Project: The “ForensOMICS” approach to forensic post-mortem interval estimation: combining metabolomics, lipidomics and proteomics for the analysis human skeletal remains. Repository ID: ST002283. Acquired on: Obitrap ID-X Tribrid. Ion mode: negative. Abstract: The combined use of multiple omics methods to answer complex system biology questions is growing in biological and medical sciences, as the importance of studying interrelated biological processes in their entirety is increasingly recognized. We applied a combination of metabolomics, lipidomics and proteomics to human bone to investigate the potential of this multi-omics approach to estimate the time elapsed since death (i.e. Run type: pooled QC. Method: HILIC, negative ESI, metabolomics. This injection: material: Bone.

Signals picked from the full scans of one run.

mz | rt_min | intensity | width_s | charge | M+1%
985.613 | 8.33 | 7.9e4 | 6 | 1 | 75
913.610 | 8.33 | 7.2e4 | 7 | 1 | 80
827.599 | 8.33 | 6.7e4 | 6 | - | -
823.587 | 8.33 | 4.8e4 | 7 | 1 | 48
837.635 | 8.34 | 1.7e5 | 3 | - | -
725.606 | 8.34 | 1.4e5 | 6 | 1 | 51
1059.618 | 8.34 | 8.6e4 | 5 | 1 | 46
1046.714 | 8.34 | 5.4e4 | 26 | - | -
519.389 | 8.35 | 8.6e4 | 60 | - | -
883.644 | 8.35 | 5.0e4 | 5 | 1 | 43
789.536 | 8.35 | 4.6e4 | 4 | - | -
1059.729 | 8.36 | 1.8e5 | 10 | 1 | 63
740.601 | 8.36 | 7.3e4 | 8 | - | -
769.613 | 8.36 | 6.5e4 | 10 | - | -
959.598 | 8.36 | 4.8e4 | 5 | 1 | 64
811.587 | 8.36 | 4.8e4 | 3 | - | -
1033.713 | 8.37 | 1.4e5 | 31 | - | -
965.614 | 8.37 | 1.3e5 | 5 | 1 | 51
887.598 | 8.37 | 6.3e4 | 5 | 1 | 56
1001.689 | 8.37 | 5.5e4 | 23 | - | -
917.706 | 8.38 | 1.8e5 | 6 | 1 | 63
1017.757 | 8.38 | 1.1e5 | 13 | 1 | 81
1033.603 | 8.38 | 4.8e4 | 4 | - | -
805.578 | 8.39 | 1.1e5 | 6 | - | -
956.704 | 8.39 | 1.1e5 | 35 | - | -
819.611 | 8.39 | 7.1e4 | 6 | 1 | 62
655.494 | 8.41 | 6.3e4 | 7 | 1 | 48
799.584 | 8.42 | 2.2e5 | 6 | 1 | 56
919.707 | 8.42 | 1.5e5 | 22 | - | -
967.568 | 8.42 | 1.0e5 | 5 | - | -
759.575 | 8.42 | 9.4e4 | 8 | 1 | 56
416.282 | 8.42 | 8.8e4 | 76 | - | -
694.596 | 8.42 | 7.4e4 | 5 | 1 | 47
961.551 | 8.42 | 7.2e4 | 6 | 1 | 79
588.510 | 8.42 | 4.8e4 | 5 | - | -
1035.554 | 8.42 | 4.8e4 | 6 | - | -
899.581 | 8.43 | 2.3e5 | 6 | - | -
1095.880 | 8.43 | 1.6e5 | 6 | 1 | 72
744.552 | 8.43 | 9.5e4 | 5 | - | -
821.566 | 8.43 | 8.9e4 | 6 | 1 | 60
802.585 | 8.43 | 7.8e4 | 8 | - | -
743.638 | 8.43 | 7.2e4 | 3 | - | -
1167.920 | 8.43 | 5.6e4 | 7 | - | -
1029.539 | 8.43 | 4.4e4 | 6 | 1 | 64
598.539 | 8.44 | 1.9e5 | 5 | 1 | 43
893.564 | 8.44 | 1.1e5 | 6 | 1 | 67
899.707 | 8.44 | 5.1e4 | 6 | - | -
1063.741 | 8.44 | 5.1e4 | 7 | - | -
889.551 | 8.44 | 4.8e4 | 13 | - | -
955.701 | 8.45 | 1.7e5 | 33 | - | -
739.623 | 8.45 | 9.1e4 | 7 | 1 | 62
682.512 | 8.45 | 5.8e4 | 11 | - | -
987.566 | 8.46 | 7.0e4 | 6 | 1 | 53
974.673 | 8.46 | 4.4e4 | 13 | - | -
825.600 | 8.47 | 2.2e5 | 6 | 1 | 57
925.596 | 8.47 | 2.2e5 | 6 | 1 | 52
919.583 | 8.47 | 1.1e5 | 5 | 1 | 56
993.583 | 8.47 | 7.6e4 | 6 | 1 | 63
568.529 | 8.47 | 7.5e4 | 5 | 1 | 45
881.630 | 8.47 | 6.5e4 | 20 | - | -
1061.570 | 8.47 | 4.5e4 | 6 | - | -
913.691 | 8.48 | 1.7e5 | 20 | 1 | 59
1034.721 | 8.48 | 1.1e5 | 13 | - | -
847.580 | 8.48 | 9.7e4 | 5 | 1 | 69
627.474 | 8.48 | 6.2e4 | 6 | - | -
1121.895 | 8.49 | 1.5e5 | 6 | 1 | 78
851.622 | 8.49 | 1.5e5 | 7 | 1 | 81
757.559 | 8.49 | 7.1e4 | 7 | 1 | 51
1088.758 | 8.49 | 6.3e4 | 3 | - | -
1193.935 | 8.49 | 6.0e4 | 3 | 1 | 90
903.654 | 8.49 | 4.9e4 | 21 | 1 | 54
808.626 | 8.50 | 1.4e5 | 7 | - | -
977.687 | 8.50 | 7.8e4 | 38 | - | -
853.634 | 8.50 | 6.4e4 | 8 | - | -
733.438 | 8.50 | 6.4e4 | 66 | - | -
841.650 | 8.50 | 5.2e4 | 4 | - | -
982.721 | 8.51 | 2.4e5 | 31 | - | -
681.509 | 8.51 | 1.5e5 | 11 | - | -
733.552 | 8.51 | 8.3e4 | 12 | 1 | 43
508.874 | 8.51 | 6.9e4 | 30 | - | -
1002.703 | 8.51 | 5.0e4 | 9 | - | -
933.736 | 8.52 | 1.8e5 | 13 | 1 | 58
527.288 | 8.52 | 4.6e4 | 79 | - | -
594.545 | 8.53 | 2.3e5 | 5 | 1 | 44
917.706 | 8.53 | 1.2e5 | 6 | - | -
1003.705 | 8.53 | 1.2e5 | 23 | - | -
834.647 | 8.53 | 8.5e4 | 5 | - | -
653.582 | 8.53 | 5.0e4 | 5 | - | -
742.569 | 8.53 | 4.7e4 | 9 | - | -
680.510 | 8.54 | 5.5e4 | 8 | - | -
800.623 | 8.55 | 1.7e5 | 5 | 1 | 57
653.490 | 8.55 | 1.5e5 | 5 | 1 | 43
452.921 | 8.55 | 1.5e5 | 30 | - | -
674.462 | 8.55 | 1.1e5 | 4 | 1 | 50
911.678 | 8.55 | 9.9e4 | 27 | - | -
663.518 | 8.55 | 5.7e4 | 7 | 1 | 47
676.517 | 8.55 | 4.4e4 | 5 | - | -
649.550 | 8.56 | 2.0e5 | 5 | 1 | 39
959.752 | 8.56 | 1.6e5 | 11 | - | -
732.438 | 8.56 | 1.6e5 | 81 | - | -
839.622 | 8.56 | 1.4e5 | 12 | 1 | 49
943.723 | 8.56 | 9.6e4 | 13 | 1 | 71
564.533 | 8.56 | 7.9e4 | 5 | 1 | 56
704.546 | 8.56 | 6.4e4 | 10 | 1 | 55
1011.706 | 8.56 | 5.7e4 | 25 | - | -
644.460 | 8.56 | 5.2e4 | 5 | - | -
767.577 | 8.56 | 4.6e4 | 23 | 1 | 55
707.525 | 8.57 | 1.5e5 | 5 | 1 | 44
929.679 | 8.57 | 6.0e4 | 16 | - | -
732.552 | 8.57 | 4.6e4 | 5 | - | -
1176.080 | 8.57 | 4.3e4 | 2 | - | -
935.677 | 8.58 | 1.6e5 | 19 | - | -
852.654 | 8.58 | 1.1e5 | 5 | 1 | 49
741.565 | 8.58 | 1.0e5 | 10 | - | -
978.689 | 8.58 | 6.2e4 | 24 | - | -
654.565 | 8.58 | 5.9e4 | 4 | - | -
599.327 | 8.58 | 4.7e4 | 40 | - | -
859.623 | 8.59 | 2.2e5 | 5 | 1 | 33
672.576 | 8.59 | 1.1e5 | 5 | 1 | 50
960.756 | 8.59 | 9.0e4 | 19 | - | -
912.682 | 8.60 | 7.2e4 | 23 | - | -
811.569 | 8.60 | 5.6e4 | 12 | - | -
1024.736 | 8.60 | 5.5e4 | 48 | - | -
875.683 | 8.61 | 2.3e5 | 7 | 1 | 67
1049.744 | 8.61 | 7.9e4 | 23 | - | -
686.592 | 8.61 | 5.3e4 | 6 | 1 | 64
954.688 | 8.61 | 5.2e4 | 22 | - | -
1007.735 | 8.62 | 2.3e5 | 30 | 1 | 75
1031.735 | 8.62 | 1.1e5 | 44 | - | -
826.639 | 8.62 | 9.3e4 | 5 | 1 | 56
1030.724 | 8.62 | 7.8e4 | 30 | - | -
1041.759 | 8.62 | 4.4e4 | 4 | - | -
911.644 | 8.63 | 1.8e5 | 5 | 1 | 49
645.617 | 8.63 | 5.8e4 | 5 | - | -
915.691 | 8.63 | 5.1e4 | 18 | 1 | 73
1178.775 | 8.64 | 2.1e5 | 5 | 1 | 66
745.588 | 8.64 | 1.4e5 | 14 | - | -
751.607 | 8.64 | 1.2e5 | 6 | 1 | 56
895.683 | 8.64 | 1.2e5 | 24 | - | -
652.544 | 8.64 | 1.1e5 | 6 | - | -
920.706 | 8.64 | 8.9e4 | 25 | - | -
953.683 | 8.64 | 8.0e4 | 26 | - | -
882.631 | 8.64 | 6.1e4 | 8 | - | -
759.613 | 8.64 | 5.7e4 | 10 | - | -
979.628 | 8.64 | 5.5e4 | 5 | 1 | 64
849.668 | 8.64 | 5.5e4 | 2 | - | -
626.526 | 8.65 | 2.2e5 | 6 | - | -
803.638 | 8.65 | 1.9e5 | 5 | 1 | 48
653.546 | 8.65 | 1.5e5 | 5 | 1 | 34
867.647 | 8.65 | 1.5e5 | 12 | 1 | 33
1035.727 | 8.65 | 1.3e5 | 13 | 1 | 59
1022.719 | 8.65 | 7.3e4 | 33 | - | -
853.639 | 8.65 | 6.4e4 | 6 | - | -
750.532 | 8.65 | 5.2e4 | 6 | 1 | 57
919.598 | 8.65 | 4.7e4 | 21 | - | -
642.376 | 8.66 | 1.6e5 | 81 | 1 | 44
957.711 | 8.66 | 1.4e5 | 13 | 1 | 68
1047.730 | 8.66 | 1.0e5 | 32 | 1 | 84
829.690 | 8.67 | 1.3e5 | 10 | 1 | 72
737.592 | 8.67 | 7.0e4 | 6 | 1 | 47
1180.781 | 8.67 | 5.0e4 | 6 | - | -
1045.709 | 8.67 | 4.7e4 | 6 | - | -
632.488 | 8.68 | 2.1e5 | 5 | 1 | 37
885.629 | 8.68 | 1.7e5 | 6 | 1 | 57
356.279 | 8.68 | 1.6e5 | 5 | 1 | 21
1029.720 | 8.68 | 1.2e5 | 34 | - | -
1021.714 | 8.68 | 1.1e5 | 49 | - | -
917.669 | 8.68 | 9.6e4 | 11 | - | -
953.750 | 8.68 | 7.6e4 | 20 | - | -
869.671 | 8.68 | 7.1e4 | 8 | - | -
896.688 | 8.68 | 7.0e4 | 18 | - | -
953.615 | 8.68 | 5.0e4 | 6 | - | -
771.612 | 8.68 | 5.0e4 | 6 | - | -
798.593 | 8.68 | 4.4e4 | 6 | - | -
988.713 | 8.68 | 2.3e5 | 26 | - | -
1004.708 | 8.68 | 1.1e5 | 21 | - | -
1032.739 | 8.68 | 9.0e4 | 30 | - | -
894.670 | 8.68 | 7.3e4 | 16 | - | -
1057.712 | 8.68 | 5.3e4 | 10 | - | -
1152.759 | 8.69 | 2.3e5 | 5 | 1 | 77
834.646 | 8.69 | 7.6e4 | 6 | - | -
1006.724 | 8.70 | 1.4e5 | 18 | - | -
679.561 | 8.70 | 7.7e4 | 6 | 1 | 43
763.608 | 8.71 | 1.5e5 | 5 | - | -
678.558 | 8.71 | 6.8e4 | 9 | - | -
368.888 | 8.71 | 5.4e4 | 29 | - | -
706.574 | 8.72 | 1.3e5 | 5 | 1 | 56
792.609 | 8.72 | 1.2e5 | 6 | 1 | 48
588.895 | 8.72 | 6.2e4 | 27 | - | -
514.891 | 8.73 | 1.5e5 | 29 | - | -
1005.719 | 8.73 | 1.4e5 | 58 | - | -
739.623 | 8.73 | 9.7e4 | 5 | 1 | 59
996.716 | 8.73 | 8.3e4 | 11 | - | -
670.597 | 8.73 | 6.9e4 | 4 | - | -
770.568 | 8.73 | 4.8e4 | 6 | - | -
920.692 | 8.74 | 1.6e5 | 15 | - | -
699.612 | 8.74 | 1.2e5 | 4 | 1 | 38
784.587 | 8.74 | 8.7e4 | 5 | 1 | 62
953.724 | 8.74 | 6.1e4 | 13 | - | -
878.554 | 8.74 | 4.4e4 | 12 | - | -
591.534 | 8.75 | 1.6e5 | 5 | 1 | 40
926.699 | 8.76 | 4.8e4 | 11 | - | -
1018.765 | 8.77 | 4.4e4 | 4 | - | -
837.609 | 8.78 | 1.7e5 | 7 | 1 | 58
1043.734 | 8.78 | 1.4e5 | 9 | 1 | 62
725.605 | 8.78 | 6.3e4 | 8 | 1 | 43
504.863 | 8.78 | 4.4e4 | 29 | - | -
856.709 | 8.79 | 1.3e5 | 20 | 1 | 46
698.584 | 8.79 | 1.1e5 | 4 | - | -
565.518 | 8.79 | 1.1e5 | 5 | 1 | 41
754.548 | 8.79 | 6.8e4 | 20 | - | -
1041.717 | 8.79 | 6.3e4 | 9 | 1 | 61
925.696 | 8.79 | 6.1e4 | 12 | - | -
510.879 | 8.79 | 5.5e4 | 26 | - | -
614.526 | 8.79 | 5.3e4 | 5 | - | -
751.408 | 8.79 | 5.2e4 | 43 | - | -
927.709 | 8.79 | 4.6e4 | 17 | - | -
624.555 | 8.80 | 1.7e5 | 5 | - | -
935.752 | 8.80 | 1.1e5 | 6 | 1 | 59
1033.751 | 8.80 | 7.6e4 | 29 | - | -
576.861 | 8.81 | 7.0e4 | 28 | - | -
1050.749 | 8.81 | 5.9e4 | 19 | - | -
695.580 | 8.81 | 5.1e4 | 4 | - | -
680.543 | 8.82 | 5.0e4 | 5 | - | -
602.526 | 8.83 | 2.3e5 | 6 | 1 | 42
743.581 | 8.83 | 1.8e5 | 6 | 1 | 56
629.545 | 8.83 | 9.9e4 | 5 | 1 | 40
726.532 | 8.83 | 6.4e4 | 5 | - | -
954.730 | 8.83 | 5.6e4 | 11 | - | -
699.587 | 8.83 | 5.3e4 | 7 | 1 | 52
682.596 | 8.84 | 1.9e5 | 6 | 1 | 45
818.656 | 8.84 | 1.6e5 | 6 | - | -
751.607 | 8.84 | 9.9e4 | 6 | 1 | 56
872.679 | 8.84 | 9.3e4 | 5 | 1 | 50
440.887 | 8.84 | 9.1e4 | 30 | - | -
721.597 | 8.84 | 8.9e4 | 6 | 1 | 58
672.568 | 8.84 | 7.1e4 | 5 | 1 | 59
863.657 | 8.84 | 6.6e4 | 6 | 1 | 59
885.641 | 8.84 | 5.7e4 | 4 | - | -
1084.708 | 8.85 | 2.3e5 | 5 | 1 | 60
961.767 | 8.85 | 1.3e5 | 18 | - | -
1006.694 | 8.85 | 6.0e4 | 3 | - | -
1152.695 | 8.85 | 6.0e4 | 5 | - | -
650.866 | 8.85 | 5.4e4 | 20 | - | -
847.667 | 8.85 | 5.4e4 | 6 | - | -
599.527 | 8.86 | 1.3e5 | 5 | 1 | 37
362.939 | 8.86 | 6.0e4 | 36 | - | -
1034.756 | 8.86 | 5.2e4 | 20 | - | -
520.908 | 8.87 | 1.1e5 | 28 | - | -
626.545 | 8.87 | 8.9e4 | 3 | - | -
442.892 | 8.87 | 6.1e4 | 27 | - | -
877.551 | 8.87 | 5.8e4 | 19 | - | -
980.747 | 8.87 | 5.5e4 | 19 | - | -
723.532 | 8.87 | 5.3e4 | 4 | 1 | 64
673.392 | 8.87 | 4.7e4 | 20 | - | -
777.622 | 8.88 | 2.4e5 | 8 | 1 | 64
753.545 | 8.88 | 1.2e5 | 54 | - | -
582.878 | 8.88 | 1.0e5 | 27 | - | -
846.665 | 8.88 | 1.0e5 | 5 | - | -
656.581 | 8.88 | 8.7e4 | 6 | 1 | 48
903.689 | 8.88 | 6.6e4 | 20 | - | -
644.849 | 8.88 | 6.1e4 | 15 | - | -
1020.739 | 8.88 | 6.0e4 | 5 | 1 | 79
374.905 | 8.88 | 5.8e4 | 29 | - | -
813.600 | 8.88 | 5.7e4 | 5 | 1 | 42
446.904 | 8.89 | 1.9e5 | 30 | - | -
436.875 | 8.89 | 4.9e4 | 27 | - | -
1058.694 | 8.90 | 1.7e5 | 4 | 1 | 55
957.729 | 8.90 | 1.0e5 | 12 | - | -
814.639 | 8.91 | 5.8e4 | 5 | - | -
1126.682 | 8.92 | 5.3e4 | 5 | - | -
1035.770 | 8.92 | 4.4e4 | 6 | - | -
875.659 | 8.93 | 1.1e5 | 13 | - | -
614.526 | 8.93 | 8.9e4 | 5 | 1 | 48
937.733 | 8.94 | 9.9e4 | 9 | 1 | 67
698.590 | 8.94 | 7.7e4 | 5 | - | -
904.695 | 8.94 | 5.1e4 | 26 | - | -
929.704 | 8.95 | 1.0e5 | 23 | - | -
1020.776 | 8.95 | 5.9e4 | 9 | - | -
979.742 | 8.95 | 4.5e4 | 3 | - | -
1129.620 | 8.95 | 7.6e4 | 5 | 1 | 56
686.591 | 8.95 | 5.6e4 | 6 | - | -
942.645 | 8.95 | 4.7e4 | 7 | - | -
1061.633 | 8.96 | 2.0e5 | 5 | 1 | 56
676.586 | 8.96 | 2.0e5 | 6 | 1 | 49
915.630 | 8.96 | 1.8e5 | 6 | - | -
1055.616 | 8.96 | 1.5e5 | 6 | 1 | 64
874.662 | 8.96 | 1.1e5 | 5 | - | -
983.617 | 8.96 | 9.8e4 | 5 | 1 | 63
917.631 | 8.96 | 8.0e4 | 6 | 1 | 45
1123.604 | 8.96 | 7.8e4 | 5 | 1 | 53
909.638 | 8.96 | 7.0e4 | 5 | 1 | 88
1191.590 | 8.96 | 4.6e4 | 5 | 1 | 69
964.755 | 8.96 | 4.5e4 | 3 | - | -
931.615 | 8.96 | 4.5e4 | 9 | 1 | 57
863.767 | 8.97 | 9.6e4 | 5 | 1 | 61
775.485 | 8.97 | 6.7e4 | 41 | - | -
511.174 | 8.97 | 5.5e4 | 59 | - | -
973.662 | 8.97 | 5.2e4 | 10 | 1 | 48
612.555 | 8.98 | 1.6e5 | 6 | 1 | 38
1019.773 | 8.98 | 7.6e4 | 11 | - | -
916.633 | 8.99 | 1.0e5 | 8 | - | -
761.570 | 8.99 | 8.6e4 | 5 | 1 | 51
930.708 | 8.99 | 6.6e4 | 20 | - | -
777.623 | 9.00 | 2.4e5 | 5 | - | -
811.628 | 9.00 | 2.1e5 | 5 | 1 | 41
870.665 | 9.00 | 9.4e4 | 6 | 1 | 55
962.772 | 9.00 | 7.2e4 | 10 | - | -
799.654 | 9.00 | 4.6e4 | 5 | - | -
957.602 | 9.01 | 6.0e4 | 5 | 1 | 59
961.613 | 9.02 | 2.2e5 | 5 | 1 | 62
889.615 | 9.02 | 1.6e5 | 5 | 1 | 53
650.571 | 9.02 | 1.4e5 | 5 | 1 | 45
1035.618 | 9.02 | 1.2e5 | 5 | 1 | 52
769.621 | 9.02 | 1.0e5 | 5 | 1 | 57
1029.601 | 9.02 | 9.6e4 | 6 | 1 | 72
833.613 | 9.02 | 7.1e4 | 5 | 1 | 68
945.638 | 9.02 | 5.8e4 | 5 | 1 | 70
1103.607 | 9.02 | 4.7e4 | 5 | 1 | 75
771.632 | 9.03 | 2.3e5 | 5 | 1 | 52
859.626 | 9.03 | 1.6e5 | 5 | 1 | 65
883.687 | 9.03 | 1.6e5 | 5 | 1 | 55
818.657 | 9.03 | 1.2e5 | 12 | 1 | 37
1166.773 | 9.03 | 6.5e4 | 7 | 1 | 67
827.618 | 9.03 | 5.6e4 | 5 | - | -
1097.588 | 9.03 | 4.8e4 | 5 | 1 | 52
867.651 | 9.04 | 1.3e5 | 6 | 1 | 54
845.650 | 9.05 | 4.4e4 | 4 | - | -
684.423 | 9.06 | 2.5e5 | 96 | - | -
1013.725 | 9.06 | 1.2e5 | 57 | - | -
893.668 | 9.06 | 1.2e5 | 7 | 1 | 52
726.623 | 9.06 | 9.1e4 | 5 | - | -
972.658 | 9.06 | 8.7e4 | 11 | - | -
551.539 | 9.06 | 8.1e4 | 6 | 1 | 47
863.658 | 9.06 | 7.3e4 | 10 | - | -
930.613 | 9.06 | 4.8e4 | 31 | - | -
915.700 | 9.06 | 4.4e4 | 8 | - | -
1009.751 | 9.07 | 2.3e5 | 20 | 1 | 60
1015.740 | 9.07 | 2.0e5 | 46 | - | -
720.589 | 9.07 | 1.0e5 | 5 | 1 | 43
684.612 | 9.07 | 8.3e4 | 4 | - | -
742.618 | 9.07 | 5.5e4 | 3 | - | -
1022.744 | 9.07 | 4.7e4 | 19 | - | -
798.603 | 9.07 | 4.5e4 | 7 | - | -
1009.704 | 9.09 | 5.4e4 | 6 | - | -
957.715 | 9.10 | 1.4e5 | 13 | - | -
1087.722 | 9.10 | 8.2e4 | 7 | 1 | 63
1041.757 | 9.10 | 4.7e4 | 28 | - | -
629.489 | 9.11 | 9.3e4 | 5 | - | -
1011.758 | 9.11 | 6.7e4 | 24 | - | -
1039.742 | 9.11 | 4.5e4 | 24 | 1 | 73
1005.762 | 9.11 | 4.4e4 | 8 | - | -
1081.708 | 9.12 | 6.0e4 | 8 | 1 | 75
1035.727 | 9.13 | 2.1e5 | 17 | - | -
655.505 | 9.13 | 2.1e5 | 5 | 1 | 44
683.526 | 9.13 | 1.6e5 | 5 | 1 | 40
841.638 | 9.13 | 1.3e5 | 5 | 1 | 43
639.518 | 9.13 | 1.2e5 | 4 | 1 | 36
959.714 | 9.13 | 9.3e4 | 12 | - | -
682.525 | 9.13 | 7.4e4 | 6 | - | -
1103.712 | 9.13 | 5.1e4 | 18 | - | -
577.554 | 9.13 | 4.8e4 | 12 | - | -
817.654 | 9.14 | 2.4e5 | 11 | - | -
685.422 | 9.14 | 1.2e5 | 67 | - | -
832.451 | 9.14 | 4.6e4 | 20 | 1 | 84
713.413 | 9.15 | 8.4e4 | 73 | - | -
897.696 | 9.15 | 7.2e4 | 23 | - | -
868.656 | 9.15 | 6.8e4 | 6 | - | -
709.541 | 9.16 | 1.8e5 | 6 | 1 | 44
726.623 | 9.16 | 1.4e5 | 8 | 1 | 45
860.629 | 9.16 | 9.7e4 | 5 | - | -
845.640 | 9.16 | 6.6e4 | 4 | 1 | 66
1024.755 | 9.16 | 6.2e4 | 27 | - | -
871.688 | 9.17 | 2.2e5 | 6 | 1 | 61
960.715 | 9.17 | 4.8e4 | 13 | - | -
922.656 | 9.18 | 1.2e5 | 5 | 1 | 48
626.571 | 9.18 | 5.9e4 | 5 | - | -
844.638 | 9.19 | 1.1e5 | 6 | - | -
958.718 | 9.19 | 9.6e4 | 16 | - | -
1023.748 | 9.19 | 8.8e4 | 25 | - | -
1034.759 | 9.19 | 7.1e4 | 12 | - | -
980.699 | 9.19 | 4.7e4 | 6 | - | -
940.711 | 9.20 | 1.9e5 | 23 | - | -
1061.743 | 9.20 | 1.7e5 | 15 | 1 | 66
927.678 | 9.20 | 1.4e5 | 6 | 1 | 58
696.612 | 9.20 | 1.3e5 | 5 | 1 | 38
596.560 | 9.20 | 4.4e4 | 4 | - | -
1004.721 | 9.21 | 1.9e5 | 5 | 1 | 82
1036.733 | 9.21 | 1.3e5 | 18 | 1 | 55
985.735 | 9.21 | 9.5e4 | 16 | 1 | 44
1057.712 | 9.21 | 4.8e4 | 8 | - | -
896.641 | 9.22 | 1.7e5 | 5 | 1 | 48
818.625 | 9.23 | 1.1e5 | 5 | 1 | 65
996.770 | 9.24 | 1.4e5 | 19 | - | -
1033.711 | 9.24 | 8.0e4 | 12 | 1 | 59
964.628 | 9.24 | 4.5e4 | 6 | - | -
901.662 | 9.25 | 9.8e4 | 6 | 1 | 59
1047.755 | 9.25 | 8.5e4 | 13 | - | -
1065.723 | 9.25 | 5.0e4 | 16 | 1 | 88
955.705 | 9.26 | 9.6e4 | 21 | - | -
